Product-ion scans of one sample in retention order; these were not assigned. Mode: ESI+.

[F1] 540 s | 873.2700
59.0628 4 / 184.0733 6 / 686.6421 2 / 687.6671 2 / 759.9746 1 / 785.6498 1 / 786.5917 24 / 788.5801 1 / 813.3488 1 / 813.4340 2 / 813.4595 1 / 813.5903 1 / 853.5750 1 / 873.2697 100

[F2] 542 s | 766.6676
88.1133 38 / 100.1128 66 / 102.1289 100 / 103.1343 23 / 184.0743 56 / 308.2912 14 / 580.5394 11 / 581.5451 34 / 625.5154 30 / 646.6392 15 / 647.6428 36 / 649.6631 27 / 665.6628 28 / 667.6705 27 / 679.5632 20 / 713.6868 21 / 731.5800 19 / 731.6842 12

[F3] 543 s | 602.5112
88.1132 45 / 212.1167 4 / 252.2700 2 / 272.9355 4 / 542.1904 3 / 602.5187 100

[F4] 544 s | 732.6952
88.1123 13 / 184.0726 6 / 264.2720 1 / 369.3515 1 / 370.3505 2 / 371.3575 2 / 435.3787 1 / 547.3300 2 / 645.6041 1 / 646.6478 1 / 664.6765 1 / 674.6516 1 / 697.6049 3 / 715.4988 1 / 715.5468 1 / 715.6111 1 / 732.6990 100

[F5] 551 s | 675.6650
360.3509 37 / 640.6259 100 / 641.6878 7 / 642.0895 8 / 642.2875 11 / 642.4752 8 / 642.6669 8 / 642.8828 5 / 658.6372 7 / 675.6629 9

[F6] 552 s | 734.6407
88.1120 3 / 184.0716 19 / 243.2037 3 / 367.3412 5 / 369.3447 20 / 461.3689 9 / 549.4892 7 / 551.5022 18 / 609.2557 8 / 641.6252 7 / 671.5704 3 / 671.6082 3 / 681.6628 3 / 699.6436 8 / 716.6092 3 / 716.6498 4 / 717.6297 4 / 734.6428 100

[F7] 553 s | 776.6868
88.1139 8 / 118.0878 4 / 360.3453 5 / 577.5248 9 / 591.3469 5 / 640.6262 100 / 675.6658 35 / 680.6224 6 / 759.7244 14

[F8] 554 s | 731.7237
74.0979 18 / 102.1286 1 / 184.0725 10 / 236.2393 1 / 264.2647 1 / 303.2482 1 / 360.3489 2 / 369.3368 1 / 503.4861 1 / 640.6044 2 / 671.5867 5 / 671.6118 1 / 671.6618 1 / 696.6405 1 / 713.6444 1 / 714.6194 1 / 731.7240 100

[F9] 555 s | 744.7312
88.0755 9 / 88.1134 100 / 102.1312 6 / 149.1344 8 / 184.0749 72 / 221.0470 11 / 281.1857 7 / 310.3069 39 / 337.2729 37 / 339.2899 18 / 352.2276 5 / 431.2845 6 / 603.5415 37 / 640.6335 18 / 659.6524 7 / 686.6261 11 / 709.4973 15 / 709.5913 26

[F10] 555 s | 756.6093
100.1123 1 / 184.0740 2 / 337.2432 13 / 397.2902 1 / 416.3032 1 / 636.5363 2 / 696.5858 28 / 756.6044 100

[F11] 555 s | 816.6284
184.0718 13 / 337.2412 6 / 696.5800 18 / 756.6074 100 / 758.5637 6

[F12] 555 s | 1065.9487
149.0212 12 / 184.0750 8 / 279.1541 5 / 282.2740 8 / 310.3148 5 / 360.3506 8 / 391.2819 100 / 408.3061 7 / 640.6268 85 / 658.6259 7 / 669.6179 7 / 675.6597 51 / 680.6276 7 / 924.8175 5 / 1048.8097 5 / 1048.8623 35 / 1065.9349 40

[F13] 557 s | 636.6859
268.3003 71 / 286.3102 14 / 368.3887 30 / 618.6548 100

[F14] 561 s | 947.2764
59.0627 3 / 780.5280 1 / 805.6196 1 / 862.5797 1 / 862.6046 1 / 885.3620 1 / 887.1898 1 / 887.3998 1 / 887.4395 1 / 887.5163 1 / 887.5931 1 / 906.5993 1 / 917.0580 1 / 929.2238 1 / 930.2158 1 / 944.2369 1 / 947.2852 100

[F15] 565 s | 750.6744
88.1129 19 / 451.3734 1 / 453.3884 2 / 477.3875 1 / 479.4051 1 / 491.4065 1 / 493.4208 1 / 505.4243 1 / 507.4397 1 / 521.4538 1 / 549.4816 3 / 561.4937 1 / 575.5126 1 / 577.5226 1 / 715.5906 1 / 732.7269 1 / 750.6725 100

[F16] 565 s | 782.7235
88.1132 16 / 184.0719 27 / 264.2690 2 / 502.4916 3 / 523.4719 4 / 551.5027 6 / 599.5020 1 / 723.4866 2 / 729.5998 1 / 747.5995 2 / 747.6233 2 / 747.6434 1 / 765.6184 1 / 782.7203 100

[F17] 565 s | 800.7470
184.0713 5 / 264.2680 17 / 393.2922 5 / 479.4132 5 / 502.5032 8 / 518.4902 8 / 520.5120 10 / 544.4946 4 / 561.4791 5 / 599.4934 9 / 718.5821 4 / 718.6107 4 / 782.7369 100 / 783.6420 5 / 783.6637 5 / 800.7436 62

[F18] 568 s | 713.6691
411.3470 10 / 412.3523 15 / 439.3770 61 / 440.3820 100 / 467.4081 20 / 468.4121 45 / 495.4423 16 / 496.4457 42 / 523.4717 10 / 524.4780 28 / 551.5068 14 / 552.5059 47 / 580.5416 7

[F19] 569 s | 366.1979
88.1126 75 / 201.0470 12 / 223.0662 4 / 223.1061 6 / 279.0926 100 / 282.1843 12 / 283.1856 5 / 306.1824 8 / 331.2527 5 / 366.2020 30

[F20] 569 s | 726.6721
88.1127 5 / 439.3766 3 / 441.3986 2 / 453.3918 4 / 453.4340 1 / 467.4051 7 / 467.4212 3 / 481.4234 13 / 495.4318 1 / 495.4474 3 / 509.4548 10 / 523.4698 1 / 537.4904 3 / 611.5572 1 / 666.5697 2 / 708.7015 1 / 709.5096 2 / 726.6613 100

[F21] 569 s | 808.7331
88.1130 17 / 184.0716 7 / 495.4304 2 / 511.4492 2 / 521.4563 4 / 523.4698 5 / 535.4360 2 / 549.4883 7 / 551.5056 2 / 577.5204 28 / 625.5167 7 / 749.4918 3 / 749.5203 8 / 750.6169 5 / 757.5968 3 / 773.6048 4 / 791.6761 2 / 808.7281 100

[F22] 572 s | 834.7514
88.1128 13 / 184.0734 1 / 521.4575 2 / 523.4715 1 / 547.4695 5 / 549.4861 8 / 561.4499 1 / 575.5006 19 / 577.5172 5 / 603.5323 8 / 775.5198 1 / 817.6880 2 / 834.7429 100

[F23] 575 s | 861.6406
88.1129 7 / 89.1150 1 / 547.4675 2 / 548.4789 3 / 549.4848 3 / 550.4891 5 / 573.4873 3 / 574.4913 6 / 575.5031 3 / 576.5084 8 / 601.5156 4 / 602.5235 11 / 604.5333 2 / 760.5809 2 / 815.6570 1 / 844.7117 4 / 845.6628 1 / 861.6332 100

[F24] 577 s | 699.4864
120.9685 1 / 579.4935 1 / 579.5328 19 / 601.5162 24 / 664.6149 2 / 664.6489 1 / 699.4911 100

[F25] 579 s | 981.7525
291.2310 5 / 656.4933 8 / 964.7294 100

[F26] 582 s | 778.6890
221.0476 8 / 473.3293 13 / 479.4090 5 / 481.4247 10 / 505.4245 7 / 507.4406 5 / 519.4406 6 / 521.4567 6 / 522.5232 9 / 561.4863 4 / 563.5031 5 / 575.5016 5 / 577.5177 5 / 725.6089 5 / 743.6178 48 / 760.7485 4 / 761.6356 6 / 778.6834 100

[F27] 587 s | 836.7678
88.1128 16 / 184.0735 1 / 521.4584 1 / 523.4729 5 / 549.4878 8 / 551.5032 6 / 563.4565 1 / 575.4987 1 / 577.5186 10 / 579.5322 1 / 605.5524 2 / 771.6591 1 / 818.7840 1 / 819.6684 1 / 819.7065 1 / 836.7603 100

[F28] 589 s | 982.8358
88.1128 5 / 824.6755 4 / 897.6960 19 / 899.7166 7 / 900.7103 67 / 924.7182 27 / 965.7367 19 / 982.8403 100

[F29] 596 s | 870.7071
263.2373 7 / 337.2744 5 / 571.4711 16 / 573.4850 100 / 575.5012 17 / 599.5009 86 / 601.5158 5 / 835.7143 9 / 853.7250 77 / 867.9678 4

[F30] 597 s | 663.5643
135.1190 5 / 295.2248 7 / 369.3526 98 / 439.2026 9 / 495.2632 23 / 551.3254 27 / 562.4013 14 / 576.4225 19 / 607.3864 12 / 663.5670 100

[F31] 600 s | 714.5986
367.3385 10 / 369.3516 100 / 385.3468 5 / 714.6017 61

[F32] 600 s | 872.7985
261.2210 6 / 262.2253 8 / 572.4746 15 / 573.4838 38 / 574.4901 67 / 575.4957 87 / 576.5057 80 / 577.5093 79 / 597.4880 16 / 598.4913 54 / 599.4955 73 / 600.5057 29 / 601.5093 38 / 602.5222 6 / 603.5228 8 / 837.7220 17 / 855.7339 100 / 869.9678 5

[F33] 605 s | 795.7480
493.4240 5 / 494.4272 8 / 495.4390 29 / 496.4422 49 / 521.4553 51 / 522.4581 100 / 523.4713 28 / 524.4749 59 / 549.4865 26 / 550.4899 65 / 551.5009 11 / 552.5052 26 / 577.5162 11 / 578.5214 33 / 606.5538 5

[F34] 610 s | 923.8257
287.2367 9 / 337.2737 7 / 339.2893 11 / 340.2923 6 / 575.5004 8 / 576.5064 15 / 600.5056 9 / 601.5176 64 / 602.5209 100 / 603.5334 20 / 604.5370 35 / 623.5034 24 / 624.5059 48 / 625.5176 23 / 626.5217 40 / 650.5208 13 / 888.7525 7 / 906.7615 70

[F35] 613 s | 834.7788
535.4723 56 / 537.4876 91 / 547.4739 15 / 549.4875 36 / 561.4872 100 / 563.5035 52 / 575.5029 96 / 577.5187 12 / 589.5183 20 / 817.7267 7

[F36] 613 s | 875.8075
262.2248 6 / 573.4866 6 / 574.4923 24 / 575.4961 55 / 576.5024 69 / 577.5116 80 / 578.5181 100 / 579.5257 85 / 580.5278 53 / 599.5064 7 / 600.5065 37 / 601.5110 82 / 602.5150 84 / 603.5248 18 / 604.5291 18 / 840.7460 14 / 858.7549 84 / 872.9868 5

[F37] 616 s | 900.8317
575.5029 12 / 576.5072 25 / 577.5128 31 / 578.5225 23 / 579.5255 21 / 598.4911 10 / 599.5002 32 / 600.5069 64 / 601.5122 86 / 602.5229 58 / 603.5276 81 / 604.5383 53 / 605.5414 59 / 626.5228 25 / 627.5273 35 / 629.5406 7 / 865.7548 15 / 883.7657 100

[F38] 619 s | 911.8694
262.2522 5 / 264.2701 10 / 564.5121 11 / 565.5239 13 / 566.5176 13 / 590.5233 10 / 607.8448 7 / 613.6094 5 / 615.6245 10 / 624.5154 8 / 626.5241 5 / 630.6171 11 / 631.6191 36 / 853.7271 26 / 893.8013 7 / 893.8510 100 / 894.7627 13 / 911.8686 49

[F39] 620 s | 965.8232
59.0626 5 / 643.5073 1 / 861.7837 1 / 864.7653 1 / 880.7482 13 / 883.7603 1 / 929.7116 1 / 948.6710 1 / 948.8101 1 / 965.8264 100

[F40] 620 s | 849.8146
263.2369 4 / 549.4875 40 / 550.4904 57 / 551.5016 51 / 552.5047 69 / 575.5016 69 / 576.5051 100 / 577.5173 28 / 578.5201 48 / 603.5352 5 / 604.5383 17 / 832.7464 10

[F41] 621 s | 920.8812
88.1133 32 / 89.1167 7 / 102.1283 4 / 613.8937 27 / 614.8964 85 / 615.8987 100 / 616.9002 19

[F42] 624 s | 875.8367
263.2372 9 / 265.2529 4 / 313.2746 5 / 339.2899 4 / 574.4905 6 / 575.5004 68 / 576.5040 90 / 577.5156 68 / 578.5189 88 / 601.5159 71 / 602.5197 100 / 603.5355 13 / 604.5340 28 / 840.7505 9 / 858.7598 50 / 872.9920 6

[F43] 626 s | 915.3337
609.8638 4 / 610.8749 36 / 611.8819 37 / 612.8876 23 / 613.8926 9 / 896.8685 2 / 915.3339 100

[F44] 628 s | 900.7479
261.2211 6 / 271.2415 5 / 289.2523 8 / 313.2741 7 / 339.2896 15 / 341.3053 4 / 551.5026 19 / 575.5041 9 / 577.5178 82 / 599.5029 48 / 601.5172 100 / 603.5331 82 / 605.5491 49 / 627.5335 59 / 865.7643 11 / 882.8638 10 / 883.7737 55 / 897.9218 4

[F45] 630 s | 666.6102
367.3383 7 / 368.3390 11 / 369.3497 49 / 370.3557 100 / 371.3606 61 / 649.5869 8 / 666.6071 62

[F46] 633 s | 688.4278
147.1142 6 / 369.3508 100 / 503.3081 17 / 671.5975 4

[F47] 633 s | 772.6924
83.0879 1 / 100.1130 25 / 184.0704 3 / 343.1946 12 / 344.1950 12 / 369.3574 2 / 370.3610 4 / 772.6965 100

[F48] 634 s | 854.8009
525.4808 1 / 551.4957 1 / 551.5117 1 / 552.4832 1 / 552.5089 4 / 553.5071 9 / 554.5142 11 / 555.5128 6 / 578.5251 5 / 579.5222 15 / 580.5269 20 / 581.5309 14 / 837.7909 2 / 854.7946 100

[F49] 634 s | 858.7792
559.5074 19 / 561.5233 100 / 563.5377 43 / 573.4838 19 / 575.5001 8 / 585.5226 32 / 587.5336 19 / 599.4966 14 / 601.5198 7 / 602.5096 6 / 841.7296 5 / 841.7661 48 / 841.8185 7 / 855.7414 10

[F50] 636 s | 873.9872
184.0754 15 / 552.5038 48 / 573.5065 14 / 574.4927 28 / 574.5820 74 / 575.5069 61 / 576.5096 82 / 576.5406 21 / 576.5966 21 / 577.5303 21 / 578.5067 26 / 599.5068 50 / 600.5060 89 / 600.6163 32 / 601.5125 27 / 786.5971 41 / 856.7463 100 / 856.8585 66

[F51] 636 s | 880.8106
576.5019 1 / 577.5180 2 / 578.5198 7 / 579.5245 13 / 580.5275 15 / 581.5325 9 / 582.5434 3 / 583.5539 1 / 604.5358 2 / 605.5396 7 / 606.5430 9 / 607.5491 7 / 863.7872 1 / 880.8153 100

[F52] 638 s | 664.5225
369.3513 100 / 629.5237 5 / 647.5638 4

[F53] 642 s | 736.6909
88.0773 6 / 88.1135 50 / 179.0011 2 / 431.2806 3 / 683.5633 3 / 701.5762 11 / 719.5836 2 / 736.6875 100

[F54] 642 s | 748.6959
83.0873 1 / 100.1126 22 / 319.1942 5 / 320.1967 4 / 369.3497 4 / 370.3547 5 / 379.2172 2 / 379.2853 1 / 380.2182 1 / 731.7617 3 / 748.6898 100

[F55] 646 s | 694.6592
369.3519 42 / 370.3546 100 / 371.3586 77 / 579.5336 26

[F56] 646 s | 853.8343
551.5016 31 / 552.5056 61 / 579.5328 50 / 580.5356 100

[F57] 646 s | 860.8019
537.5187 4 / 561.5224 20 / 563.5352 40 / 565.5554 7 / 573.4947 2 / 575.5037 6 / 587.5367 36 / 589.5535 9 / 601.5187 7 / 843.7774 13 / 860.7927 100

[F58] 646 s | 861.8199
538.5253 15 / 561.5245 24 / 562.5264 43 / 563.5380 48 / 564.5381 73 / 565.5510 10 / 566.5543 8 / 576.5049 14 / 577.5154 85 / 579.5323 100 / 587.5342 36 / 588.5415 81 / 589.5630 10 / 590.5629 14 / 602.5148 12 / 605.5474 74 / 760.5892 10 / 844.7842 48

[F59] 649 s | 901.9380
252.2723 7 / 577.5154 6 / 600.4949 15 / 601.5175 44 / 602.5200 100 / 602.6185 50 / 603.5344 31 / 604.5358 58 / 604.6434 6 / 606.5554 5 / 627.5311 12 / 628.5238 13 / 786.5970 6 / 883.8023 11 / 884.7693 14 / 884.8104 8 / 884.8716 22 / 884.9057 7

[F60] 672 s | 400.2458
88.1133 100 / 102.1284 5 / 271.1555 5 / 383.2807 4 / 400.2503 50

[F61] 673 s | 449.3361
59.0635 40 / 88.1125 3 / 102.1293 6 / 279.1500 2 / 350.3466 4 / 366.2107 3 / 366.2281 4 / 449.3418 100

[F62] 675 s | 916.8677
369.3504 2 / 573.4858 7 / 575.4972 3 / 577.5190 5 / 593.5801 3 / 601.5206 2 / 617.5854 13 / 619.6005 25 / 621.6149 16 / 643.6002 26 / 645.6166 18 / 647.6306 2 / 671.6442 2 / 673.6393 2 / 881.5502 2 / 899.8416 14 / 899.9341 4 / 916.8623 100

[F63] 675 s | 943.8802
599.5090 3 / 600.5067 5 / 602.5205 2 / 620.6067 2 / 643.6016 3 / 644.6035 10 / 645.6157 17 / 646.6201 38 / 647.6277 3 / 648.6331 7 / 669.6155 3 / 670.6201 6 / 672.6336 4 / 926.8612 25 / 943.8812 100

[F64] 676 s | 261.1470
88.1123 38 / 98.9770 73 / 99.9808 50 / 140.0030 60 / 141.0044 31 / 142.0335 21 / 150.1228 14 / 158.9988 15 / 159.0136 16 / 159.0296 49 / 160.0342 100 / 200.0544 18 / 201.0284 16 / 201.0596 16 / 201.0676 21 / 219.1212 13 / 220.0546 13 / 242.9676 38

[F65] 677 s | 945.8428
645.5602 2 / 646.5587 3 / 647.5743 15 / 648.5762 41 / 650.5867 3 / 945.8400 100

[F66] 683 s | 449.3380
59.0636 42 / 88.1122 2 / 102.1281 3 / 350.3390 2 / 366.1781 2 / 449.3404 100

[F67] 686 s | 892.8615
549.4877 4 / 575.3784 3 / 577.5180 7 / 591.5712 7 / 593.5861 40 / 619.6011 57 / 621.6162 13 / 647.6313 16 / 827.6616 11 / 857.7056 11 / 875.7191 3 / 875.8416 13 / 892.8547 100

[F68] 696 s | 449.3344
59.0628 47 / 102.1280 3 / 350.3393 3 / 366.1942 3 / 449.3395 100

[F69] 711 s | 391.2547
149.0236 100 / 167.0342 13 / 279.1598 8

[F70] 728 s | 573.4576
59.0626 18 / 88.1139 2 / 252.9810 1 / 355.2871 1 / 384.3133 1 / 415.2726 1 / 453.1830 2 / 453.1988 1 / 513.1813 4 / 513.2657 1 / 522.2951 1 / 538.3267 2 / 556.4222 4 / 573.4648 100

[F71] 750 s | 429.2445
88.1135 9 / 89.1166 2 / 102.1279 6 / 103.1325 2 / 165.0915 5 / 324.9748 1 / 342.1956 1 / 368.9742 1 / 371.1655 1 / 383.3273 4 / 429.2402 100

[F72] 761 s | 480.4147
88.1131 100 / 89.1162 39 / 90.1199 4

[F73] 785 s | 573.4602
59.0629 20 / 182.1849 1 / 252.9872 1 / 384.3160 2 / 412.3543 2 / 440.3884 2 / 453.2316 2 / 455.2335 1 / 513.1783 3 / 513.2063 1 / 513.2463 2 / 538.3310 1 / 538.5062 1 / 573.4663 100

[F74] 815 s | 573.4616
59.0631 15 / 88.1138 2 / 182.1621 1 / 412.3488 3 / 413.2722 2 / 414.2670 1 / 440.3750 2 / 455.2304 2 / 469.2156 1 / 490.2510 2 / 513.1729 2 / 513.2078 2 / 513.2508 2 / 538.3397 3 / 538.4963 1 / 556.3378 1 / 556.4343 4 / 573.4647 100

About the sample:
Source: Homo sapiens
Study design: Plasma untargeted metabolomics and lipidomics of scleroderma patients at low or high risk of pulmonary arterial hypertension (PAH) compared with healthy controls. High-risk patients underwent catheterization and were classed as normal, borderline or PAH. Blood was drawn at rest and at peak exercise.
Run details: clinical group: scleroderma, high risk, borderline pulmonary pressures; method: reversed-phase LC-MS, positive mode, QTOF; material: plasma; treatment: rest
Title: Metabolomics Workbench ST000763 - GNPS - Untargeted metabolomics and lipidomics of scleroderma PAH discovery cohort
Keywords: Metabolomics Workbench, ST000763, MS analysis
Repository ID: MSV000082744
